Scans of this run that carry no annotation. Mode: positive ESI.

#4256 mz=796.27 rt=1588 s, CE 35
MZ, Abund
778.18, 53
760.49, 74
759.56, 100
734.26, 35
665.72, 46
628.64, 71
627.87, 79
621.42, 41
496.62, 73
364.81, 48

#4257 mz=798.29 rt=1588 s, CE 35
MZ, Abund
781.38, 31
723.81, 28
714.94, 48
695.15, 25
667.03, 30
658.00, 53
648.93, 36
637.58, 100
572.19, 28
497.32, 24

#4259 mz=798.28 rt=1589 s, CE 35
MZ, Abund
762.41, 59
718.39, 71
693.27, 69
689.42, 100
674.43, 72
571.91, 42
571.05, 68
496.35, 89
475.17, 61
464.28, 42

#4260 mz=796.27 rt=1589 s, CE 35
MZ, Abund
778.11, 64
760.29, 50
759.37, 52
729.44, 56
720.81, 55
496.62, 70
454.86, 98
438.78, 65
364.89, 100
306.84, 71

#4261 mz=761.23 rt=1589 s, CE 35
MZ, Abund
743.34, 100
742.21, 98
740.01, 70
647.99, 32
646.42, 34
629.18, 45
546.34, 47
499.72, 49
443.04, 34
284.11, 32

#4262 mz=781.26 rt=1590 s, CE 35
MZ, Abund
765.45, 100
699.10, 57
638.23, 64
623.10, 58
620.86, 35
511.93, 61
475.93, 33
453.88, 34
450.31, 36
429.33, 56

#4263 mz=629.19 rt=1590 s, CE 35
MZ, Abund
618.01, 24
592.17, 24
589.33, 27
565.47, 33
554.67, 23
508.72, 22
478.30, 35
399.14, 92
385.19, 100
270.98, 27

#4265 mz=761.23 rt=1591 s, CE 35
MZ, Abund
749.89, 40
743.34, 76
742.30, 61
741.23, 36
738.22, 100
632.18, 78
614.18, 44
599.11, 51
591.34, 37
300.24, 39

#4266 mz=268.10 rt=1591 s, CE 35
MZ, Abund
249.96, 5
222.06, 3
212.01, 5
208.03, 2
151.93, 100
135.87, 40

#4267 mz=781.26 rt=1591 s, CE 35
MZ, Abund
773.25, 57
771.05, 62
765.01, 100
764.38, 56
739.98, 40
719.92, 32
633.19, 45
511.65, 39
432.99, 33
393.87, 31

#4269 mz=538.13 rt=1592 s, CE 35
MZ, Abund
520.08, 11
409.02, 74
334.04, 100
317.07, 6
305.98, 10
231.08, 6

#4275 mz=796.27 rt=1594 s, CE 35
MZ, Abund
796.59, 29
779.92, 72
761.35, 53
753.52, 100
744.68, 66
725.92, 29
683.36, 47
632.51, 27
497.57, 44
355.36, 30

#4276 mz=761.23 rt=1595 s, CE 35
MZ, Abund
743.52, 62
742.68, 42
668.35, 40
646.30, 39
643.53, 100
569.15, 48
546.52, 37
417.54, 34
340.95, 42
280.23, 47

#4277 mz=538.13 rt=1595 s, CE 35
MZ, Abund
520.15, 10
409.04, 73
334.00, 100
317.04, 4
305.94, 13
231.01, 6

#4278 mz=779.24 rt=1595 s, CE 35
MZ, Abund
754.89, 27
746.67, 100
721.50, 22
697.43, 58
683.30, 37
547.47, 25
532.04, 27
517.72, 39
441.13, 20
412.24, 30

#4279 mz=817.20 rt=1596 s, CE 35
MZ, Abund
804.52, 6
799.39, 36
798.29, 9
781.17, 7
757.28, 100
685.26, 23
667.22, 28
646.28, 7
590.24, 7
495.16, 5

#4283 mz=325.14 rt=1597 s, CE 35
MZ, Abund
307.74, 100
306.44, 3
269.13, 20
268.14, 96
212.16, 3
145.94, 83

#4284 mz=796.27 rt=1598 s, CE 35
MZ, Abund
780.06, 16
779.29, 100
770.49, 36
761.40, 22
748.02, 41
732.53, 17
716.14, 17
565.81, 13
496.24, 13
461.78, 18

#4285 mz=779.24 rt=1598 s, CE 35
MZ, Abund
767.82, 62
761.38, 100
747.65, 50
737.10, 45
726.35, 42
711.66, 55
660.71, 63
646.39, 86
522.67, 43
484.30, 62

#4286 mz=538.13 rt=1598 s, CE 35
MZ, Abund
520.11, 13
409.01, 73
334.00, 100
317.11, 4
306.01, 9
231.01, 5

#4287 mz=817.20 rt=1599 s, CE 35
MZ, Abund
799.09, 19
781.33, 5
773.15, 8
758.16, 6
757.25, 100
741.40, 4
685.23, 28
667.21, 27
535.17, 5
472.24, 5

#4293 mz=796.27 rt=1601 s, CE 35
MZ, Abund
785.65, 56
779.81, 42
778.84, 70
771.93, 68
753.26, 72
743.01, 48
732.47, 66
724.82, 100
701.99, 47
496.96, 69

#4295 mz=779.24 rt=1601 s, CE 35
MZ, Abund
770.74, 55
735.50, 44
724.01, 71
577.45, 40
568.01, 100
534.46, 90
527.98, 57
413.15, 35
347.20, 37
290.93, 95

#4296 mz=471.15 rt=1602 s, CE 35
MZ, Abund
454.58, 4
453.12, 28
435.32, 3
424.87, 5
342.16, 7
309.01, 99
290.98, 36
244.01, 10
165.05, 5
146.96, 100

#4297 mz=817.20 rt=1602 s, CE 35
MZ, Abund
799.33, 12
798.35, 12
758.22, 9
757.16, 100
692.36, 8
685.09, 33
667.12, 25
651.46, 4
596.44, 4
535.38, 5

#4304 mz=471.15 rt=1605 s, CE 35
MZ, Abund
462.80, 3
462.06, 5
453.12, 17
452.44, 7
342.12, 3
309.19, 59
308.59, 20
291.08, 33
244.06, 3
146.95, 100

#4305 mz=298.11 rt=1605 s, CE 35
MZ, Abund
281.01, 3
234.99, 100
167.08, 8
165.96, 7
119.92, 3

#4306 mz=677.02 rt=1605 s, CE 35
MZ, Abund
660.30, 32
659.19, 100
643.47, 52
544.46, 25
494.99, 29
476.40, 33
443.63, 25
433.39, 26
345.24, 25
344.17, 43

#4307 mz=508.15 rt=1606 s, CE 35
MZ, Abund
498.72, 16
490.13, 32
472.26, 14
387.01, 21
369.04, 11
345.77, 72
284.05, 17
225.02, 100
207.02, 16
182.84, 17

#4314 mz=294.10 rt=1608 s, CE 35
MZ, Abund
285.09, 4
277.16, 100
276.08, 20
259.14, 6
249.13, 8
165.03, 5
147.02, 47
131.96, 17
129.96, 12
119.99, 14

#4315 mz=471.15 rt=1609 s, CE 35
MZ, Abund
463.25, 2
462.43, 3
461.56, 3
453.15, 21
444.71, 2
435.72, 2
399.08, 3
308.96, 100
291.12, 43
146.99, 85

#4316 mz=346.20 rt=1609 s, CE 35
MZ, Abund
336.97, 3
328.30, 5
213.08, 3
199.01, 100
170.99, 23
147.88, 32
129.82, 4

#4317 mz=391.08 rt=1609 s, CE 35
MZ, Abund
382.48, 12
373.15, 31
372.19, 20
278.66, 8
277.15, 9
244.07, 54
243.07, 100
215.11, 21
148.96, 23
147.93, 7

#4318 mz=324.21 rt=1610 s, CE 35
MZ, Abund
268.10, 100
212.03, 3

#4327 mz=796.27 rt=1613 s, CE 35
MZ, Abund
778.24, 30
760.16, 100
671.03, 16
628.63, 19
627.38, 13
609.47, 16
585.76, 21
580.64, 13
439.13, 19
365.01, 19

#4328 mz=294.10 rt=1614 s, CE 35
MZ, Abund
277.08, 100
276.09, 23
260.18, 4
259.09, 10
249.13, 5
147.02, 50
131.98, 24
129.97, 13
119.93, 14
111.95, 3

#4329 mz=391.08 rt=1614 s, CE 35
MZ, Abund
381.83, 15
373.20, 34
372.16, 18
325.31, 9
277.15, 8
244.11, 39
243.05, 100
216.19, 11
215.02, 20
148.91, 13

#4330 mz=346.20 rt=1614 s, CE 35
MZ, Abund
337.36, 3
336.52, 3
329.20, 2
328.14, 6
199.07, 100
171.00, 24
147.89, 31
129.99, 5

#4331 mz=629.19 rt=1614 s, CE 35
MZ, Abund
617.71, 47
611.15, 100
607.14, 29
579.71, 49
565.00, 34
563.16, 26
496.26, 30
457.45, 22
442.77, 26
381.04, 27

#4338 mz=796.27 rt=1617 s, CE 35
MZ, Abund
766.26, 43
760.49, 100
759.16, 31
753.31, 24
706.65, 19
667.46, 16
570.42, 19
553.48, 17
438.63, 26
365.06, 23

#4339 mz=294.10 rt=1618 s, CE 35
MZ, Abund
277.09, 100
276.11, 24
260.09, 5
258.98, 8
249.02, 5
147.03, 48
131.90, 26
129.92, 13
120.02, 14
111.87, 6

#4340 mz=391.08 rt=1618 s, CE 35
MZ, Abund
381.62, 26
379.12, 11
373.21, 53
372.16, 23
324.95, 10
244.02, 33
243.00, 100
216.11, 9
215.07, 10
149.00, 24

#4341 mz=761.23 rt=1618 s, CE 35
MZ, Abund
743.85, 85
651.40, 95
644.63, 85
635.49, 64
628.64, 54
614.37, 55
611.36, 56
610.06, 100
531.04, 54
478.17, 60

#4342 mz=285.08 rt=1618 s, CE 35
MZ, Abund
152.88, 100

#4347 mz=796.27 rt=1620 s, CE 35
MZ, Abund
786.36, 40
777.24, 84
760.58, 42
752.88, 32
710.02, 55
663.73, 44
646.17, 33
628.57, 100
454.13, 53
397.13, 24

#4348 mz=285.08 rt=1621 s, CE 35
MZ, Abund
152.92, 100

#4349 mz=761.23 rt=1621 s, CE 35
MZ, Abund
742.75, 100
724.57, 37
716.32, 66
708.36, 34
701.83, 49
694.97, 35
685.60, 47
598.84, 31
500.16, 39
495.05, 34

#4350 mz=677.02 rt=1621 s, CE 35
MZ, Abund
667.30, 79
659.15, 53
658.24, 100
612.44, 37
588.94, 56
574.33, 34
561.15, 41
490.53, 91
477.13, 52
293.19, 40

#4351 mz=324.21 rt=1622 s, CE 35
MZ, Abund
306.12, 2
268.12, 100
212.11, 3

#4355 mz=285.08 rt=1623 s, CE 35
MZ, Abund
152.89, 100

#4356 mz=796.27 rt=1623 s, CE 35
MZ, Abund
779.10, 50
771.45, 76
766.36, 74
741.89, 46
730.47, 50
702.21, 54
664.88, 100
650.86, 48
545.64, 52
539.75, 70

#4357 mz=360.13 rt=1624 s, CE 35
MZ, Abund
350.65, 13
342.68, 14
342.04, 29
325.19, 12
246.09, 35
195.07, 16
180.93, 100
148.01, 13
146.98, 38
129.96, 15

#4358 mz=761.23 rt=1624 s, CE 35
MZ, Abund
743.40, 100
742.19, 55
716.19, 54
713.13, 44
707.96, 74
687.25, 53
655.28, 54
581.19, 70
533.07, 35
443.41, 36

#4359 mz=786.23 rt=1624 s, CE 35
MZ, Abund
773.70, 44
767.87, 32
743.43, 100
737.64, 30
725.05, 29
722.27, 32
711.45, 31
696.38, 28
322.03, 43
301.12, 46

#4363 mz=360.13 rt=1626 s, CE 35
MZ, Abund
351.33, 7
350.67, 8
343.00, 18
342.20, 20
246.09, 15
195.08, 10
180.89, 100
146.92, 26
134.74, 9
129.84, 8

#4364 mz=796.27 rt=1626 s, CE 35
MZ, Abund
754.18, 93
748.32, 66
741.56, 82
731.97, 100
696.52, 40
679.24, 39
676.40, 66
665.80, 56
664.45, 71
533.44, 44

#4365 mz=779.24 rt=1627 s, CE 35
MZ, Abund
762.23, 40
761.34, 50
760.52, 59
746.16, 42
716.58, 100
652.65, 50
647.17, 53
471.48, 50
329.67, 35
326.03, 36

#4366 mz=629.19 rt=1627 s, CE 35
MZ, Abund
619.64, 41
611.24, 74
602.98, 100
586.86, 42
566.39, 43
546.05, 68
539.34, 42
470.58, 38
398.03, 40
388.97, 47

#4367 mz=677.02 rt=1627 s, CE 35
MZ, Abund
659.18, 100
658.32, 91
640.08, 44
619.32, 78
600.19, 40
595.01, 44
561.05, 69
525.07, 40
505.42, 80
438.44, 37

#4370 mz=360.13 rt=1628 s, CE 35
MZ, Abund
343.08, 11
342.21, 27
246.18, 7
195.09, 6
180.92, 100
163.01, 7
147.00, 24
134.90, 10
130.02, 5
116.94, 5

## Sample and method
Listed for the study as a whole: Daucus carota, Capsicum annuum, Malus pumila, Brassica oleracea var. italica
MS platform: LTQ-FT (Thermo Fisher Scientific)
Run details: isolate: KDRI2022_SE62_KP002; organism: Brassica oleracea var. italica; tissue: stalk and floret
Dataset: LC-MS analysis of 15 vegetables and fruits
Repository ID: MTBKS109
